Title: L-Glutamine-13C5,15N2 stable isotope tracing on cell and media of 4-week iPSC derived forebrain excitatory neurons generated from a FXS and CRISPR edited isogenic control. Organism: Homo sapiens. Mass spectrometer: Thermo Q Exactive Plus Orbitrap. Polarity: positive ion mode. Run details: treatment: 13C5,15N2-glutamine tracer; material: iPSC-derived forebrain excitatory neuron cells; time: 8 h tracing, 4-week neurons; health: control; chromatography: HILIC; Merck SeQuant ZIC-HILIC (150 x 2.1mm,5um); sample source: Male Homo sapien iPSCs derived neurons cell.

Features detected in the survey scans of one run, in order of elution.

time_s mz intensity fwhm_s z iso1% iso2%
599 493.201 5.7e5 14 1 24 -
599 265.100 2.2e5 13 - - -
599 172.097 1.8e5 22 - - -
599 337.235 1.2e5 11 - - -
599 337.131 1.1e5 13 - - -
599 327.161 1.0e5 7 - - -
599 689.293 8.7e4 11 - - -
599 214.099 8.2e4 16 - - -
599 317.132 7.7e4 14 - - -
599 153.066 7.7e4 84 - - -
599 143.118 7.2e4 10 - - -
599 362.171 7.0e4 13 - - -
599 187.108 6.8e4 48 - - -
599 198.128 5.6e4 11 - - -
600 548.260 7.6e5 17 - - -
600 353.129 7.2e5 19 1 16 -
600 295.150 6.3e5 14 1 13 -
600 347.121 4.7e5 13 1 13 -
600 130.086 4.4e5 20 - - -
600 113.071 4.2e5 137 - - -
600 189.123 3.1e5 13 - - -
600 639.307 2.5e5 7 - - -
600 530.274 1.6e5 11 - - -
600 212.128 1.3e5 14 - - -
600 335.162 1.2e5 13 - - -
600 91.030 1.1e5 214 - - -
600 271.114 1.1e5 13 - - -
600 415.149 1.0e5 14 - - -
600 83.050 6.0e4 19 - - -
600 222.122 6.0e4 27 - - -
600 211.093 5.9e4 7 - - -
601 520.254 6.5e5 11 1 24 -
601 130.098 5.1e5 26 - - -
601 273.144 4.9e5 13 - - -
601 70.066 4.0e5 132 - - -
601 353.117 2.4e5 16 - - -
601 292.139 1.6e5 11 - - -
601 123.092 1.5e5 36 - - -
601 661.288 1.4e5 9 - - -
601 252.119 1.3e5 14 - - -
